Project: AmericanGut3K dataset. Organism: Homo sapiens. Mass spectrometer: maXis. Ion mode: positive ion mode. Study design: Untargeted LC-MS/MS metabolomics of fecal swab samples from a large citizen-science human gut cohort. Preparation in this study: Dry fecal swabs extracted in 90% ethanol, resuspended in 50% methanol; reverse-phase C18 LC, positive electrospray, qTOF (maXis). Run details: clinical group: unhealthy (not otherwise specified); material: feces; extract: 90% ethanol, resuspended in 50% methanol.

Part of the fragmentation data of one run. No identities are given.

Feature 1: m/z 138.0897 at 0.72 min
79.0179 36
122.0573 63
126.0449 77
136.1318 88
138.0898 999

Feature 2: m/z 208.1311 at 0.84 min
80.0483 45
89.0612 76
103.0359 272
105.0670 66
107.0494 128
131.0484 82
141.9775 41
149.0555 122
163.0936 111
165.1142 62
165.9618 68
186.9639 49
190.0453 47
202.9651 70
208.1328 999

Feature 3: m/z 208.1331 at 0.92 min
79.0510 73
89.0563 80
103.0492 51
107.0455 153
120.0474 69
137.0397 82
140.9530 40
142.9698 69
158.9786 55
163.0822 47
163.0961 58
171.1003 64
184.0962 40
208.1306 999

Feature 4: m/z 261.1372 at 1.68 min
86.0928 178
130.0558 89
132.0987 276
133.1021 59
198.1113 63
229.1658 35
261.1346 999

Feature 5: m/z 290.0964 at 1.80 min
115.0012 315
130.0506 999
130.0819 815
161.0931 500
177.0375 210
177.2263 486
183.9487 328
227.9830 276
231.0751 289
241.9557 276
248.1534 289
248.9526 355
253.0515 263
265.0587 421
265.9066 250
267.9878 368
278.9647 552

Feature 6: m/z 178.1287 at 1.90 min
91.0549 671
119.0447 999
120.0482 357
121.0574 285
136.9274 385
149.0113 457
149.9974 385
150.0218 500
166.0556 514

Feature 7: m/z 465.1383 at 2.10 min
99.0416 77
168.0106 69
169.0155 75
181.1640 83
205.0838 97
211.0853 121
219.0911 88
227.0517 75
245.1072 86
255.0306 61
264.8636 63
271.0721 86
273.0333 91
275.0493 110
290.0868 58
417.4184 108
425.0269 72
429.3694 69
433.5013 61
445.1379 108
463.2972 99
465.1391 999

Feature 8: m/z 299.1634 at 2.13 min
87.0420 28
89.0581 277
90.0599 11
103.0362 36
107.0682 23
131.0714 21
133.0844 301
134.0878 11
175.0952 15
177.1110 132
195.1186 22
221.1390 25
239.1493 31
283.1740 999
284.1523 17
284.1776 51

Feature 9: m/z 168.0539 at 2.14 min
79.0515 78
84.9600 171
113.0387 96
126.0255 93
139.0497 292
143.9997 142
146.0385 98
148.0548 226
168.0538 999

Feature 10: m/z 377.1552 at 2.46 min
99.0454 42
171.0871 38
172.0866 364
173.0867 59
198.0654 177
200.0764 125
214.1392 40
216.0754 238
242.0951 39
243.0446 34
243.0858 999
244.0916 170
261.1298 32
284.1195 33
287.9914 40
315.1112 34
317.0530 32
322.0810 50
334.1354 44
341.1074 31
359.1327 85
375.0797 33

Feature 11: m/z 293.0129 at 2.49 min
92.0484 108
108.0519 72
136.0631 69
137.0600 69
145.0178 69
146.0936 85
153.0485 108
155.0875 104
167.0163 101
178.0697 85
186.8671 150
189.0438 75
190.0690 69
194.1107 69
224.0783 790
228.1192 82
236.0768 274
237.0666 111
246.9278 78
271.0645 82
286.1019 72
293.0107 999

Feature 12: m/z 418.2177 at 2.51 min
87.0432 125
89.0599 37
103.0376 999
103.0725 46
104.0418 68
131.0681 41
133.0856 65
147.0626 217
163.0932 45
175.0944 59
191.0899 186
209.1001 41
235.1162 250
251.1503 47
279.1436 72
323.1674 90
353.1782 429
354.1827 63
363.1599 236
399.1849 599
400.1887 100
416.2113 349

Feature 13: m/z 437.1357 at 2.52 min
126.1130 59
139.0485 59
148.0826 59
159.0326 134
178.1579 51
203.0595 51
222.0796 73
227.0649 65
233.0582 61
246.0707 49
266.0901 65
277.0981 51
278.0956 67
315.0771 71
366.9237 49
379.1256 171
383.1583 59
391.1883 59
405.4109 59
409.1030 51
417.1678 51
437.1351 999

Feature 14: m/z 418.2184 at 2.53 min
87.0427 66
89.0582 89
103.0378 999
103.0736 112
121.0472 53
121.0813 53
131.0691 53
133.0858 117
147.0646 248
163.0971 65
191.0904 328
235.1143 253
251.1500 51
279.1436 72
295.1721 66
353.1776 293
354.1793 64
355.1959 53
363.1608 242
399.1848 622
400.1909 108
416.2116 448

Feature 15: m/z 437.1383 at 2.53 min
130.0871 92
137.0597 138
138.1422 157
163.0153 111
163.0351 128
195.0492 105
207.0558 108
234.0590 98
237.8988 95
240.9988 121
251.0697 131
263.1475 111
278.1076 131
303.9955 102
309.1428 95
336.1089 131
349.1737 98
379.1259 174
384.1966 98
401.0563 124
410.1160 92
437.1336 999

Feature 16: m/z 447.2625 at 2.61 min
87.0426 129
89.0584 222
103.0378 445
131.0694 68
133.0849 287
134.0863 27
147.0646 104
175.0974 77
177.1128 169
191.0888 98
207.1232 26
221.1362 50
235.1173 81
279.1427 27
383.2274 45
393.2115 45
411.2213 47
429.2322 999
430.1832 30
430.2375 278
431.2355 77
447.2626 100

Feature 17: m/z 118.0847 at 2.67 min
96.9925 52
115.0530 70
118.0850 999

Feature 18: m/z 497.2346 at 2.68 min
130.0450 39
147.0968 40
163.0909 40
172.9440 32
196.0974 36
207.0869 44
217.0627 36
228.1649 37
233.0800 36
293.1496 36
301.0961 36
306.1600 34
334.1046 34
339.2206 31
364.8755 32
375.0965 48
407.6789 39
431.8682 48
480.2437 37
494.3383 31
495.2285 61
497.2364 999

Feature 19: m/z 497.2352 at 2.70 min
83.0234 45
133.0816 36
136.0437 45
166.8538 33
256.1718 38
257.0043 34
269.0640 33
306.1907 38
321.0962 45
322.9881 36
351.1307 36
380.1277 33
381.1352 58
398.0908 35
437.2357 165
440.2175 45
455.2123 36
477.3135 44
485.9844 37
495.1824 56
495.2387 999
497.2323 542

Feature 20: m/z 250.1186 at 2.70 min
104.0693 115
126.0432 136
145.0186 373
161.0648 193
161.1006 149
162.0622 132
163.0274 196
175.0232 81
177.0472 71
181.0305 71
183.0824 98
189.0389 105
193.9457 88
196.0843 203
205.0617 81
205.0945 136
207.0490 349
213.0503 108
223.1486 91
227.1024 999
233.0699 78
234.0720 71

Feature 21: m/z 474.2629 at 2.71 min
87.0446 28
89.0584 400
90.0615 17
103.0376 57
131.0681 22
133.0847 452
134.0895 24
147.0631 13
175.0943 12
177.1109 252
221.1385 66
235.1190 18
239.1494 15
265.1643 37
309.1907 32
327.1988 14
353.2130 13
371.2294 31
415.2533 27
459.2791 999
460.2812 160
474.2635 23

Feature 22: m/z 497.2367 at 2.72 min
437.2353 102
438.2368 29
495.1477 11
495.2411 999
497.2440 64

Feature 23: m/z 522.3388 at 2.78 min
87.0427 47
89.0585 423
90.0615 18
131.0690 24
133.0850 450
134.0875 19
175.0936 10
177.1108 218
221.1372 77
265.1633 36
283.1736 12
309.1881 39
327.2008 14
353.2168 19
397.2423 16
415.2544 16
459.2785 26
503.3058 999
504.3094 255
505.3095 58
520.3329 952
522.3400 62

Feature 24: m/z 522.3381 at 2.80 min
87.0432 44
89.0583 444
90.0625 17
131.0669 18
133.0847 509
134.0885 35
177.1101 182
221.1392 66
265.1643 32
283.1704 13
309.1921 25
327.2036 20
353.2191 13
371.2297 13
397.2422 17
415.2566 25
459.2808 23
503.3062 999
504.3098 187
505.3141 69
520.3328 947
522.3369 54

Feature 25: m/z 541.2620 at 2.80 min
481.2599 157
482.2623 59
483.2695 14
539.1523 13
539.2677 999
541.2662 174

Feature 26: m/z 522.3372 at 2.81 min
87.0433 16
89.0582 410
90.0620 15
107.0690 16
133.0847 334
134.0872 38
175.0933 15
177.1116 157
178.1102 25
221.1372 58
239.1473 12
265.1594 27
309.1822 13
353.2214 12
415.2495 25
459.2807 46
485.3011 16
503.2173 14
503.3065 999
504.3064 208
505.3090 58
520.3334 756

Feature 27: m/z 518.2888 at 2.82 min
87.0424 73
89.0583 390
90.0612 21
103.0391 178
131.0690 20
133.0839 398
134.0886 30
147.0649 22
177.1123 205
178.1172 21
191.0920 36
221.1379 79
235.1152 39
265.1640 77
279.1477 17
309.1909 44
353.2183 24
397.2386 21
411.2197 19
459.2737 29
503.3047 999
504.3087 192

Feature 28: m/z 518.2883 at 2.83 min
87.0420 55
89.0582 391
90.0615 47
103.0373 320
119.0830 29
131.0685 61
133.0841 541
147.0641 75
177.1103 327
219.1347 46
221.1399 136
235.1127 35
309.1855 37
316.1196 40
327.1971 33
335.1324 30
371.2225 30
429.2268 41
441.2860 28
472.3051 33
503.3063 999
504.3072 90

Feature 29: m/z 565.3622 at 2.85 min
87.0426 49
89.0585 400
90.0625 17
107.0683 14
117.0887 14
131.0695 26
133.0852 533
134.0902 25
175.0957 27
177.1113 209
178.1159 13
221.1368 80
265.1619 34
283.1710 14
309.1898 18
353.2190 24
459.2808 15
503.3061 21
547.3324 999
548.3359 324
549.3387 65
565.3618 426

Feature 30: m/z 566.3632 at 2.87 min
87.0422 20
89.0583 236
131.0695 14
133.0846 253
134.0882 16
177.1106 118
221.1368 38
265.1631 20
309.1921 17
327.1996 12
353.2162 13
459.2775 10
503.3058 17
547.3321 631
548.3346 169
549.3394 31
564.2603 11
564.3586 999
566.3650 55
